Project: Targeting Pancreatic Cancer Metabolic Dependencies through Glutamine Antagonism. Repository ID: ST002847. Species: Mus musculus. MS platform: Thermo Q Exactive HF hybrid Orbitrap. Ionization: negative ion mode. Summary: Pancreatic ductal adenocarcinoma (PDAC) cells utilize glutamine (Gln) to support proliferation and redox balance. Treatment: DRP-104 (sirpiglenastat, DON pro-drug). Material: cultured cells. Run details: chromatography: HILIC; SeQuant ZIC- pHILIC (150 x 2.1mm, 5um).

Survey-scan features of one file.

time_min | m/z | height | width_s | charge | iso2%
25.45 | 166.0915 | 2.6e4 | 25 | - | -
25.47 | 116.9272 | 1.7e5 | 28 | 1 | -
25.47 | 93.0176 | 5.8e4 | 43 | - | -
25.47 | 139.0056 | 3.4e4 | 11 | - | -
25.49 | 91.0054 | 6.1e4 | 17 | - | -
25.49 | 375.8679 | 3.5e4 | 20 | - | -
25.49 | 166.0151 | 2.9e4 | 15 | - | -
25.51 | 408.8533 | 6.7e4 | 15 | 1 | -
25.51 | 355.8715 | 4.3e4 | 16 | 1 | -
25.54 | 232.9237 | 4.7e4 | 25 | - | -
25.54 | 165.0184 | 3.0e4 | 31 | - | -
25.56 | 94.9627 | 1.0e5 | 20 | - | -
25.56 | 173.9566 | 4.1e4 | 25 | 1 | -
25.56 | 522.8044 | 2.9e4 | 14 | - | -
25.58 | 416.8406 | 1.3e5 | 13 | 1 | 5
25.58 | 456.8328 | 5.0e4 | 14 | - | -
25.58 | 139.0058 | 4.9e4 | 43 | - | -
25.61 | 95.9789 | 1.6e5 | 27 | - | -
25.61 | 350.8691 | 1.5e5 | 13 | 1 | 5
25.61 | 310.8769 | 1.5e5 | 13 | 1 | 5
25.61 | 91.0050 | 5.9e4 | 9 | - | -
25.64 | 167.0567 | 2.7e4 | 28 | - | -
25.66 | 94.9965 | 1.0e5 | 7 | - | -
25.66 | 432.8141 | 8.8e4 | 10 | - | -
25.66 | 91.0369 | 5.6e4 | 7 | - | -
25.66 | 472.8066 | 3.2e4 | 11 | - | -
25.66 | 488.7805 | 3.0e4 | 10 | - | -
25.66 | 166.0928 | 2.7e4 | 11 | - | -
25.68 | 178.9332 | 1.5e5 | 13 | - | -
25.68 | 366.8427 | 1.0e5 | 9 | - | -
25.68 | 135.9698 | 5.9e4 | 94 | - | -
25.68 | 166.0153 | 2.9e4 | 9 | - | -
25.70 | 95.9790 | 1.8e5 | 6 | 1 | -
25.70 | 326.8506 | 1.4e5 | 11 | - | -
25.70 | 448.7881 | 6.4e4 | 8 | 1 | 20
25.73 | 94.9959 | 9.5e4 | 7 | - | -
25.75 | 382.8167 | 7.3e4 | 11 | - | -
25.77 | 342.8245 | 1.2e5 | 14 | 1 | 16
25.77 | 464.7617 | 5.2e4 | 11 | - | -
25.80 | 94.9628 | 1.0e5 | 11 | - | -
